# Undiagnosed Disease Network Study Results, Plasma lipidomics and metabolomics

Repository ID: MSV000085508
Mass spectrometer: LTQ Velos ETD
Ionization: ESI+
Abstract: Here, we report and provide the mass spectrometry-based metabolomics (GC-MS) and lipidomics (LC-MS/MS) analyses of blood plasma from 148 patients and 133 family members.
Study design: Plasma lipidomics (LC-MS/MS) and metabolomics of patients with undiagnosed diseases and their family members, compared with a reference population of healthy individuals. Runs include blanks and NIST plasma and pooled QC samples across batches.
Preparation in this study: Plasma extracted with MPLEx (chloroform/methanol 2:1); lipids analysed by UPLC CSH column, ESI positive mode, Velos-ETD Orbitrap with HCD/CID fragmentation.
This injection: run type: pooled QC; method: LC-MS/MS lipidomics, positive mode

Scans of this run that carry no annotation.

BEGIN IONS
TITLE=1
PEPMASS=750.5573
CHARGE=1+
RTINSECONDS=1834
303.245 100
613.973 28
626.628 32
663.436 35
665.156 66
687.446 36
689.732 27
690.665 59
692.458 33
714.295 30
715.581 41
732.068 41
732.771 61
733.661 38
END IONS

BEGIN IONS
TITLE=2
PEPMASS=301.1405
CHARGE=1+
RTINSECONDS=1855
123.166 10
177.049 4
177.868 77
188.998 48
195.120 10
197.165 24
241.283 16
241.913 16
245.051 100
258.938 76
265.254 7
282.990 42
284.157 25
END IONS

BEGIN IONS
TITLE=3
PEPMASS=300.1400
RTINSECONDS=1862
156.012 32
195.106 18
214.933 7
218.275 23
237.119 13
237.984 6
245.012 100
254.118 63
256.960 53
264.225 12
270.935 11
282.285 73
283.220 88
END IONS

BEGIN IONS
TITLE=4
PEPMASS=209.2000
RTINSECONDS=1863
100.138 3
139.099 14
148.915 100
166.939 48
182.091 12
190.932 88
END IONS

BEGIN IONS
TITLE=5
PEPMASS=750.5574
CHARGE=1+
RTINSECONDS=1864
614.321 23
615.111 23
626.521 36
663.277 31
665.187 49
687.403 34
690.529 60
692.344 31
714.908 20
715.680 25
732.025 45
732.725 92
733.625 41
750.562 100
END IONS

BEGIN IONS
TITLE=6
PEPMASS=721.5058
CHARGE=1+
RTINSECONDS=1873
107.967 42
181.084 38
184.073 47
219.235 32
344.959 35
357.148 59
358.136 31
362.316 36
371.164 100
424.984 36
459.784 36
469.198 78
595.338 79
597.484 54
END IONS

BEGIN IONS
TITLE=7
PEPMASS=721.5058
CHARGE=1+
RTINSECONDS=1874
387.041 21
533.381 20
585.218 41
595.303 69
597.512 30
635.656 26
636.383 42
636.991 21
661.361 88
663.388 41
691.235 17
702.556 37
703.529 100
704.526 40
END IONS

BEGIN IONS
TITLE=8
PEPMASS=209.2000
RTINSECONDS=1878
148.990 99
149.831 3
153.175 4
166.977 50
167.856 4
182.199 12
190.998 100
END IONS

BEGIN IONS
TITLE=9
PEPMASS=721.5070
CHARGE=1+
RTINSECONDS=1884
109.101 42
123.042 75
146.981 45
155.154 39
195.100 38
197.080 45
255.122 51
357.149 90
371.161 100
372.168 62
469.198 63
485.341 36
595.331 88
661.415 41
END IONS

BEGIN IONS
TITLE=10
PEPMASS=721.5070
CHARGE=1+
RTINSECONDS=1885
311.034 15
387.214 16
585.448 32
595.282 48
597.529 23
627.465 15
636.345 42
661.322 100
662.856 33
685.374 18
702.989 30
703.686 39
704.426 34
712.998 14
END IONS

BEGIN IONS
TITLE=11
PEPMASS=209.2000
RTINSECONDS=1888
100.085 5
139.039 16
148.914 92
153.126 4
166.038 3
166.980 53
182.197 17
190.971 100
END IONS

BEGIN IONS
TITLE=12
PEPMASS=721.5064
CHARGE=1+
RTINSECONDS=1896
533.389 26
551.661 24
585.074 49
589.473 22
595.205 72
597.507 32
636.387 69
661.434 100
663.305 39
685.439 23
694.575 22
702.559 76
703.567 97
704.464 58
END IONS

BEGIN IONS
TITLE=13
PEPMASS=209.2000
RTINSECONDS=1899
100.086 3
139.028 13
148.956 100
153.019 3
166.945 48
182.208 13
190.962 93
END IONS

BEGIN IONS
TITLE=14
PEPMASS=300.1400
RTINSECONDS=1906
122.972 34
170.197 9
226.221 16
236.175 30
240.182 16
241.168 5
245.192 5
247.268 7
254.174 22
258.042 24
283.126 100
END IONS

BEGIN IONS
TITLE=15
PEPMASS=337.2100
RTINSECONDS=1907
123.110 9
163.164 9
179.149 9
207.131 12
249.100 21
261.008 9
263.262 22
277.161 50
279.100 21
281.303 10
283.322 14
301.262 17
319.113 100
320.006 23
END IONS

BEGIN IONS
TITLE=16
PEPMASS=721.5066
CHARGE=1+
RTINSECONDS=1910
443.142 19
585.078 58
591.350 21
595.300 94
607.287 24
636.271 49
637.040 31
660.904 21
661.524 100
663.378 34
675.405 21
702.611 46
703.478 98
704.415 62
END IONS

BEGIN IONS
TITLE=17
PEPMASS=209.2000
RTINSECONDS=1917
139.132 14
148.982 100
166.965 46
182.163 12
189.874 6
191.024 77
END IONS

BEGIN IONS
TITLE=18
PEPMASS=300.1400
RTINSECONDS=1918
135.138 17
138.967 12
180.226 30
194.174 4
226.781 23
230.063 15
240.163 57
242.167 25
245.967 5
259.161 14
262.145 23
282.124 26
283.199 100
END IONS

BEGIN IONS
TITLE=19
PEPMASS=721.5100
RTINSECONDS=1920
123.042 37
181.085 33
184.073 49
255.123 34
310.117 28
321.906 34
329.164 28
357.146 56
371.163 73
372.160 34
385.997 28
469.196 85
595.340 100
605.518 33
END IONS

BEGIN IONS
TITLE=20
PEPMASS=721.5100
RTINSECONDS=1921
373.223 15
585.124 40
595.280 100
597.463 29
607.183 16
633.532 16
636.443 53
661.505 72
663.314 15
677.414 26
691.525 16
702.622 24
703.637 74
704.500 23
END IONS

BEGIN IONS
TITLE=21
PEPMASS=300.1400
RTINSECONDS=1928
106.099 4
136.958 7
140.072 5
178.981 6
218.926 13
228.254 11
240.066 13
240.756 8
245.068 25
256.165 18
264.224 4
268.933 6
282.110 100
283.119 53
END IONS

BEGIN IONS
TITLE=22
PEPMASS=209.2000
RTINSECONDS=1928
139.038 15
148.977 100
153.138 3
166.951 50
182.153 9
190.997 88
END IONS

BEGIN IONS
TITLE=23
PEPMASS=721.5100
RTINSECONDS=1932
184.976 15
584.961 39
595.267 51
597.408 20
607.093 17
636.312 55
637.252 14
661.420 74
663.361 17
685.434 18
686.577 18
702.540 56
703.581 100
704.460 74
END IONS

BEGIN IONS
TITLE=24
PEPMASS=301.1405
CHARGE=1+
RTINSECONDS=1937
84.077 3
133.865 5
136.093 9
170.923 9
174.987 13
187.128 8
189.055 21
240.143 59
245.123 100
257.051 4
259.021 4
283.082 20
284.232 11
301.138 77
END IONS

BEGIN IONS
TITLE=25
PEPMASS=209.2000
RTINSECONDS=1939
139.013 12
148.931 100
153.101 3
166.950 49
182.137 12
190.978 82
END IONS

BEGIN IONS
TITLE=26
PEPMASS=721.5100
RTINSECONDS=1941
92.864 36
93.988 26
102.025 31
107.967 31
184.074 47
335.905 23
341.125 26
357.146 46
371.163 89
372.164 49
448.861 24
469.193 33
595.337 100
END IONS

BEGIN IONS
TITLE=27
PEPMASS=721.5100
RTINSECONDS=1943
443.150 16
465.249 10
584.991 20
595.383 39
597.527 12
636.335 24
660.609 9
661.535 41
663.553 26
678.935 12
702.488 12
703.518 60
704.432 26
721.507 100
END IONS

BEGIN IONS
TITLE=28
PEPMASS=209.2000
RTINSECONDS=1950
139.115 9
148.981 100
166.929 50
182.229 12
191.003 77
END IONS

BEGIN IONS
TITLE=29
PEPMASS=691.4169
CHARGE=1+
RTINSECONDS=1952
220.050 5
255.120 5
255.924 5
301.142 28
311.182 5
332.810 5
343.131 37
357.147 100
358.148 7
371.163 33
385.174 6
413.267 45
480.921 4
673.498 75
END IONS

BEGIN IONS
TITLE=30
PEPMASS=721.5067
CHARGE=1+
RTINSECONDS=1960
123.041 36
138.073 33
181.084 39
184.074 42
211.004 34
321.935 33
357.146 100
371.164 73
429.943 34
469.198 65
549.314 37
595.333 46
618.876 34
626.950 34
END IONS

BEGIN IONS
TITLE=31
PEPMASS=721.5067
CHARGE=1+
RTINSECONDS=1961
373.152 24
531.240 33
533.189 25
585.146 30
595.363 78
597.519 22
636.399 94
647.414 23
661.231 64
663.335 30
685.505 23
702.642 53
703.619 100
704.577 57
END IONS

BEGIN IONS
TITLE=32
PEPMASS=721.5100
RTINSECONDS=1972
123.042 26
172.979 24
184.074 36
222.768 22
322.880 27
357.146 63
371.165 62
372.170 23
385.178 24
404.864 26
469.200 43
595.337 100
601.638 27
657.192 23
END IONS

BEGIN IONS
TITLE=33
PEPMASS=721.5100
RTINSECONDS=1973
586.061 33
591.313 29
595.263 53
636.310 65
637.147 47
661.480 70
662.589 46
663.584 27
675.506 28
685.394 37
686.241 27
702.509 28
703.531 100
704.423 53
END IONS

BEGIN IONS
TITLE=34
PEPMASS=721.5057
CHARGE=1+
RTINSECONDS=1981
133.886 31
184.072 35
195.100 33
197.077 35
247.969 29
329.153 31
357.149 90
371.162 100
372.167 47
439.129 40
469.195 48
536.156 30
595.329 58
618.573 31
END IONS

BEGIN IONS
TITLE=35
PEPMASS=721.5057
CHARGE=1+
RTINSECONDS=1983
373.091 29
465.501 26
585.024 69
585.961 28
595.328 100
621.159 23
636.249 94
642.674 23
661.253 78
662.520 28
663.366 25
685.719 38
703.448 99
704.465 36
END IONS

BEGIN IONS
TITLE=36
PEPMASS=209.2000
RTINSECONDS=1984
100.064 4
139.052 17
148.926 100
166.993 50
182.094 11
190.044 6
190.976 86
END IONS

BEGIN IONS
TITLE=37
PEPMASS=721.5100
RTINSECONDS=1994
443.321 21
585.128 36
586.088 25
591.379 32
595.322 87
597.460 36
636.212 96
637.093 50
661.176 100
663.190 40
685.618 30
702.870 69
703.580 67
704.418 60
END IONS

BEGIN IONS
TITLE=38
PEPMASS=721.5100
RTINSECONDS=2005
575.492 27
585.353 33
591.259 32
595.390 100
597.424 22
636.308 61
637.013 24
647.580 35
661.372 90
662.539 32
663.436 25
702.813 44
703.775 86
704.712 52
END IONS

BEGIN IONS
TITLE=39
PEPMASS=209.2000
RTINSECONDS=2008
139.038 14
148.931 100
166.885 62
182.134 12
190.985 88
END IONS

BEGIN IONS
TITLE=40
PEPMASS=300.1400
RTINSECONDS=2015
90.020 24
137.046 26
148.054 11
215.029 9
224.967 8
226.023 6
239.033 16
239.984 36
240.954 21
243.293 23
245.091 36
246.258 34
281.711 6
283.029 100
END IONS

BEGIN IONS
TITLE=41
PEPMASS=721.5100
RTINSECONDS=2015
123.042 39
163.013 31
169.924 32
195.099 32
338.280 27
354.366 26
357.153 39
371.159 71
385.177 44
469.198 54
595.338 100
596.800 29
598.711 28
647.411 26
END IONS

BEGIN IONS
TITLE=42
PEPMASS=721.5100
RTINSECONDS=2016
575.525 16
585.343 34
586.251 15
595.329 72
607.324 18
636.323 76
661.273 59
663.260 47
685.473 26
686.609 22
692.834 15
702.766 32
703.548 100
704.575 51
END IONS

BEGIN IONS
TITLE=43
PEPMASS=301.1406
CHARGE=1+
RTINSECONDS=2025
214.174 5
238.038 17
241.022 10
243.147 10
245.227 100
283.277 16
END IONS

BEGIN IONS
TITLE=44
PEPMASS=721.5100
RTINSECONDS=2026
105.123 37
123.042 39
184.073 47
196.201 35
220.184 30
357.147 89
371.162 100
387.144 34
469.197 60
537.548 34
549.328 34
595.335 74
636.382 32
650.252 32
END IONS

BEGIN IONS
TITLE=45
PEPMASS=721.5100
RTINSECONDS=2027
387.185 24
585.089 33
586.021 35
589.427 22
591.315 32
595.155 100
621.560 20
625.561 25
636.220 81
636.999 28
661.430 100
663.398 30
702.709 27
703.570 88
END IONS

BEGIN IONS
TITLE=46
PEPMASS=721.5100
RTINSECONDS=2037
101.036 28
123.042 36
155.055 29
181.083 28
195.099 32
357.148 73
371.164 100
372.166 53
373.120 36
385.179 28
469.192 42
501.167 32
549.308 29
595.335 81
END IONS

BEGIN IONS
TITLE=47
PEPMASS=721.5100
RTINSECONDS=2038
443.285 26
559.360 35
585.045 52
591.302 27
595.386 93
597.528 22
636.140 100
661.208 71
662.603 31
663.278 34
685.348 26
702.637 45
703.521 99
704.403 61
END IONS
